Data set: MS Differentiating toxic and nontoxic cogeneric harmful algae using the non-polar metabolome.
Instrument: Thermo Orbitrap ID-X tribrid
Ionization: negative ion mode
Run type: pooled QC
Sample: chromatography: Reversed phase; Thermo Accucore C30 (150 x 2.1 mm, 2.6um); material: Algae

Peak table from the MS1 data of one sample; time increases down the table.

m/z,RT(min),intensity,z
543.504,6.49,2.4e5,-
745.599,6.49,2.2e5,1
1234.044,6.49,1.9e5,1
174.956,6.49,1.9e5,-
1261.040,6.49,1.6e5,-
919.689,6.49,1.5e5,1
733.708,6.49,1.3e5,1
1149.057,6.49,1.3e5,-
1050.713,6.49,1.2e5,-
876.627,6.49,1.2e5,-
495.479,6.49,1.1e5,-
765.568,6.50,6.0e5,1
951.709,6.50,2.5e5,1
949.678,6.50,2.2e5,1
825.641,6.50,2.2e5,1
808.578,6.50,1.4e5,-
851.677,6.50,1.1e5,1
809.575,6.51,3.6e5,1
801.662,6.51,3.3e5,1
877.608,6.51,3.0e5,1
955.544,6.51,2.3e5,-
1040.606,6.51,2.0e5,-
1039.602,6.51,1.9e5,-
723.578,6.51,1.9e5,1
173.435,6.51,1.9e5,-
799.646,6.51,1.8e5,1
825.662,6.51,1.8e5,-
715.573,6.51,1.4e5,-
969.704,6.51,1.4e5,-
921.705,6.51,1.4e5,-
779.616,6.51,1.3e5,-
675.666,6.52,6.1e5,1
623.573,6.52,5.5e5,1
1084.729,6.52,2.8e5,1
791.583,6.52,2.5e5,1
665.536,6.52,1.8e5,-
708.547,6.52,1.8e5,-
885.683,6.52,1.3e5,-
961.638,6.53,3.4e5,1
1331.848,6.53,1.9e5,1
733.543,6.53,1.4e5,-
1099.273,6.54,3.3e5,1
907.602,6.54,2.7e5,1
225.025,6.54,2.2e5,-
240.060,6.55,3.0e5,-
1509.326,6.55,3.0e5,1
224.028,6.55,2.5e5,-
345.104,6.55,2.5e5,-
314.078,6.55,2.5e5,-
1099.714,6.55,1.8e5,1
1174.293,6.55,1.4e5,1
1173.292,6.55,1.1e5,-
1387.320,6.56,4.1e5,1
387.097,6.56,2.7e5,1
667.879,6.56,1.5e5,2
1412.336,6.56,1.2e5,1
1349.821,6.56,1.1e5,-
1358.749,6.57,3.5e5,1
415.021,6.57,1.2e5,-
351.008,6.57,1.1e5,-
1546.367,6.58,1.2e5,1
1125.729,6.58,1.2e5,1
1165.719,6.59,1.9e5,1
1339.772,6.59,1.3e5,-
1022.692,6.60,3.4e5,1
997.699,6.60,3.5e5,1
1441.336,6.60,2.2e5,1
440.998,6.60,1.1e5,-
273.017,6.60,1.1e5,-
1123.747,6.61,4.0e5,1
1071.715,6.61,3.1e5,1
737.594,6.61,2.4e5,1
1000.698,6.61,1.8e5,1
451.039,6.61,1.1e5,-
1694.406,6.61,1.1e5,1
158.975,6.62,5.5e5,-
299.099,6.62,4.6e5,-
930.705,6.62,3.5e5,1
866.339,6.62,1.9e5,1
763.610,6.62,1.6e5,1
1063.449,6.63,2.3e5,1
1061.451,6.63,1.8e5,1
1372.763,6.64,4.4e5,1
953.713,6.64,2.8e5,1
674.886,6.65,2.7e5,2
1149.762,6.65,1.9e5,1
927.697,6.65,1.8e5,1
1269.825,6.65,1.6e5,-
1011.608,6.65,1.4e5,1
170.833,6.65,1.3e5,-
897.539,6.65,1.3e5,-
1451.903,6.65,1.2e5,1
172.830,6.65,1.1e5,-
1125.762,6.66,7.0e5,1
675.666,6.66,5.0e5,1
825.662,6.66,4.7e5,1
1073.731,6.66,3.3e5,1
705.677,6.66,2.9e5,-
704.583,6.66,2.8e5,1
999.694,6.66,2.7e5,-
197.808,6.66,1.8e5,-
1437.886,6.66,1.7e5,1
851.677,6.66,1.5e5,1
195.811,6.66,1.2e5,-
1078.711,6.67,4.7e5,1
1079.714,6.67,2.5e5,-
1597.071,6.67,2.2e5,1
1232.842,6.67,1.6e5,1
695.547,6.67,1.5e5,-
1586.343,6.69,1.4e5,-
1040.751,6.69,1.2e5,-
1247.311,6.69,1.1e5,-
975.682,6.70,7.1e5,1
1173.292,6.70,2.5e5,1
1462.343,6.70,2.3e5,1
240.060,6.70,2.0e5,-
387.097,6.70,1.6e5,1
224.028,6.70,1.6e5,-
1248.312,6.70,1.4e5,1
1099.273,6.70,1.1e5,1
877.216,6.70,1.1e5,1
297.047,6.71,2.0e5,-
1335.879,6.71,1.4e5,1
1516.355,6.72,2.1e5,1
1483.943,6.72,1.6e5,1
173.435,6.72,1.6e5,-
1987.434,6.72,1.6e5,1
501.036,6.72,1.1e5,-
1538.355,6.72,3.3e5,1
1182.826,6.72,3.2e5,1
799.646,6.72,1.8e5,1
1515.355,6.72,1.4e5,-
369.035,6.72,1.2e5,-
946.692,6.73,3.6e5,1
1045.805,6.73,2.8e5,1
1021.736,6.73,2.0e5,1
689.682,6.73,1.4e5,-
995.720,6.73,1.3e5,-
1936.429,6.73,1.1e5,-
705.576,6.74,2.5e5,1
1282.857,6.74,1.5e5,1
1387.965,6.74,1.2e5,1
801.662,6.75,4.0e5,1
1003.713,6.75,2.9e5,1
856.689,6.75,2.7e5,1
1103.745,6.75,2.7e5,1
828.681,6.75,1.4e5,-
1045.532,6.76,4.8e5,1
1001.697,6.76,2.1e5,1
903.636,6.76,2.1e5,1
1245.826,6.76,1.1e5,-
1409.895,6.77,4.8e5,1
887.699,6.77,2.4e5,1
1695.404,6.77,1.4e5,1
1359.879,6.78,3.3e5,1
1614.372,6.78,3.0e5,1
861.683,6.78,2.4e5,1
1101.762,6.78,2.4e5,1
1611.380,6.78,2.0e5,1
1248.312,6.79,2.5e5,1
315.075,6.79,1.9e5,-
951.235,6.79,1.5e5,1
905.641,6.79,1.3e5,-
314.078,6.80,2.3e5,-
1309.863,6.80,2.1e5,1
1281.832,6.80,2.1e5,1
1247.310,6.80,1.8e5,-
1227.810,6.80,1.1e5,1
1059.821,6.81,1.6e5,1
1589.374,6.81,1.5e5,1
1001.710,6.81,1.3e5,1
1033.724,6.81,1.1e5,-
1193.750,6.83,6.5e5,1
803.677,6.83,6.6e5,1
829.693,6.83,3.0e5,1
1005.756,6.83,2.3e5,1
1679.375,6.83,1.3e5,-
684.547,6.84,3.7e5,-
717.713,6.84,3.0e5,1
231.932,6.84,2.9e5,-
293.176,6.84,2.9e5,-
827.677,6.84,2.1e5,1
747.724,6.84,2.0e5,1
1093.719,6.84,1.8e5,1
977.710,6.84,1.7e5,1
1916.460,6.84,1.2e5,1
1045.532,6.85,5.7e5,1
1183.768,6.86,2.7e5,1
607.578,6.86,2.4e5,1
224.028,6.86,2.1e5,-
1025.254,6.86,1.9e5,1
1196.842,6.86,1.2e5,1
314.082,6.86,1.1e5,-
1687.393,6.86,1.1e5,1
165.041,6.87,6.9e5,-
1177.794,6.87,4.2e5,1
1171.733,6.87,3.4e5,1
1054.745,6.87,2.5e5,-
387.097,6.87,1.7e5,-
1321.330,6.87,1.5e5,1
1099.274,6.87,1.3e5,1
1663.391,6.87,1.2e5,-
914.731,6.87,1.1e5,-
1129.761,6.88,7.1e5,1
1027.725,6.88,6.0e5,1
1128.781,6.88,5.1e5,-
1222.858,6.88,3.3e5,1
1335.879,6.88,2.7e5,1
1664.394,6.88,2.3e5,1
926.723,6.88,1.8e5,1
173.436,6.88,1.7e5,-
1053.741,6.89,2.4e5,-
1077.762,6.90,4.7e5,1
879.709,6.90,1.6e5,1
853.693,6.91,4.7e5,1
1029.731,6.91,2.5e5,1
905.725,6.91,1.5e5,1
1106.789,6.91,1.2e5,1
1210.858,6.92,4.7e5,1
1686.395,6.94,1.3e5,-
1807.402,6.94,1.3e5,-
158.975,6.95,2.4e5,-
1759.416,6.95,1.9e5,1
1073.836,6.95,1.6e5,1
1031.745,6.95,1.5e5,1
1222.909,6.95,1.4e5,1
481.013,6.95,1.1e5,-
927.694,6.96,1.2e5,1
1751.429,6.97,6.4e5,-
953.710,6.97,3.0e5,1
248.961,6.97,2.1e5,-
1262.941,6.98,2.1e5,1
387.026,6.99,1.1e5,-
1834.431,7.00,1.5e5,1
1040.791,7.01,3.2e5,1
768.446,7.01,1.4e5,2
1537.901,7.02,4.3e5,1
1121.750,7.03,3.9e5,1
944.736,7.03,1.5e5,-
993.762,7.03,1.1e5,-
1094.838,7.04,1.2e5,-
665.620,7.04,1.2e5,-
1825.447,7.05,5.3e5,-
1185.784,7.05,3.9e5,1
945.683,7.05,2.6e5,1
654.604,7.06,4.2e5,1
1147.766,7.06,2.7e5,1
1379.896,7.06,1.1e5,1
1105.794,7.07,4.5e5,1
1273.813,7.07,1.5e5,1
1028.791,7.08,2.3e5,1
1231.841,7.08,2.0e5,1
1111.768,7.08,1.9e5,1
1148.810,7.09,1.2e5,-
1596.120,7.10,2.1e5,1
958.751,7.10,1.3e5,1
1034.789,7.11,4.2e5,1
979.747,7.11,1.1e5,1
713.574,7.12,4.1e5,1
1899.465,7.12,4.1e5,1
933.756,7.12,1.4e5,1
759.760,7.12,1.1e5,1
789.771,7.12,1.1e5,1
1259.851,7.12,1.1e5,1
609.594,7.13,2.4e5,1
1983.466,7.14,1.3e5,1
1355.896,7.14,1.2e5,1
1060.804,7.14,1.1e5,1
1068.822,7.15,5.2e5,1
887.783,7.15,1.1e5,-
1037.780,7.16,1.8e5,1
1060.768,7.17,1.9e5,1
955.725,7.18,1.6e5,1
1973.484,7.19,2.4e5,1
1565.932,7.19,1.5e5,1
981.741,7.20,4.7e5,1
1007.756,7.20,1.4e5,1
1108.854,7.22,1.5e5,1
1465.901,7.23,4.5e5,1
1624.151,7.28,3.7e5,1
1357.912,7.28,2.7e5,1
1082.838,7.29,1.8e5,1
1113.784,7.30,1.6e5,1
1433.943,7.30,1.1e5,1
1139.799,7.32,1.0e5,1
1062.820,7.35,1.7e5,1
248.961,7.39,3.4e5,-
1485.975,7.43,4.9e5,1
231.932,7.45,1.6e5,-
1570.983,7.46,1.4e5,1
1588.085,7.48,1.6e5,1
1453.932,7.49,2.6e5,1
1569.980,7.49,1.5e5,-
1411.960,7.50,3.5e5,1
1635.167,7.52,1.3e5,1
880.741,7.54,2.1e5,1
1488.054,7.56,1.5e5,1
1514.069,7.56,1.4e5,1
1477.146,7.60,1.6e5,1
1503.161,7.61,1.1e5,1
1435.993,7.66,2.8e5,1
1481.963,7.70,1.2e5,1
1616.116,7.71,2.5e5,1
1019.845,7.71,2.1e5,1
1695.041,7.71,1.3e5,1
1439.991,7.72,2.5e5,1
995.735,7.75,2.2e5,1
1516.086,7.79,4.0e5,1
1542.101,7.82,1.2e5,1
844.595,7.84,1.1e5,-
384.935,7.85,1.2e5,-
1427.998,7.85,1.3e5,1
465.018,7.86,1.0e5,-
257.052,7.90,2.0e5,-
921.720,7.91,2.2e5,1
747.609,7.96,1.9e5,1
1390.008,8.02,1.1e5,1
1644.169,8.04,1.5e5,1
174.956,8.09,1.1e5,-
1456.029,8.11,1.8e5,1
384.935,8.21,1.9e5,-
452.923,8.21,1.4e5,-
303.057,8.25,1.1e5,-
479.091,8.26,1.5e5,-
257.052,8.28,2.9e5,-
949.751,8.29,2.1e5,1
520.911,8.38,1.4e5,-
384.935,8.39,2.8e5,-
452.923,8.40,3.2e5,-
158.975,8.40,1.4e5,-
257.052,8.46,2.5e5,-
323.013,8.46,1.4e5,-
180.973,8.47,3.9e5,-
226.995,8.47,1.2e5,-
405.071,8.47,1.2e5,-
875.735,8.47,1.1e5,1
943.761,8.51,5.9e5,1
579.027,8.56,1.2e5,-
520.911,8.57,1.3e5,-
158.975,8.58,1.4e5,-
593.082,8.73,1.1e5,-
483.009,8.77,1.2e5,-
316.948,8.79,4.2e5,-
452.923,8.79,4.1e5,1
384.935,8.79,3.6e5,-
520.911,8.80,2.0e5,-
588.897,8.80,1.3e5,-
308.998,8.86,1.5e5,-
337.029,8.86,1.1e5,-
194.989,8.86,1.1e5,-
257.052,8.87,2.4e5,-
345.104,8.88,4.5e5,1
387.026,8.88,1.3e5,-
903.766,8.88,1.3e5,1
419.032,8.88,1.2e5,-
405.071,8.88,1.2e5,-
259.002,8.89,1.8e5,-
479.091,8.89,1.3e5,-
341.004,8.91,1.7e5,-
423.007,9.01,1.5e5,-
510.882,9.01,1.4e5,-
452.923,9.02,4.5e5,-
384.935,9.02,4.1e5,-
520.911,9.02,3.2e5,-
374.906,9.02,1.3e5,-
578.868,9.03,1.1e5,-
1466.973,9.03,1.1e5,-
537.018,9.03,1.2e5,-
276.992,9.03,1.1e5,-
588.897,9.04,2.4e5,-
291.008,9.07,1.6e5,-
351.008,9.07,1.1e5,-
358.994,9.13,1.4e5,-
192.989,9.14,1.4e5,-
433.012,9.14,1.1e5,-
158.975,9.18,1.7e5,-
306.919,9.18,1.1e5,-
442.894,9.19,1.3e5,-
656.885,9.19,1.2e5,-
451.039,9.22,1.2e5,-
341.145,9.22,1.1e5,-
268.986,9.23,1.1e5,-
257.052,9.29,1.2e5,-
1665.958,9.36,2.0e5,-
300.992,9.40,1.1e5,-
250.995,9.41,1.2e5,-
469.030,9.41,1.5e5,-
597.017,9.43,1.1e5,-
501.036,9.46,1.1e5,-
487.020,9.48,1.5e5,-
332.998,9.62,1.3e5,-
551.037,9.67,1.3e5,-
519.027,9.67,1.2e5,-
437.023,9.82,1.4e5,-
551.037,9.83,1.2e5,-
593.082,9.90,1.8e5,-
373.010,9.91,1.9e5,-
505.011,9.92,1.6e5,-
473.005,9.92,1.2e5,-
1566.967,9.96,1.1e5,-
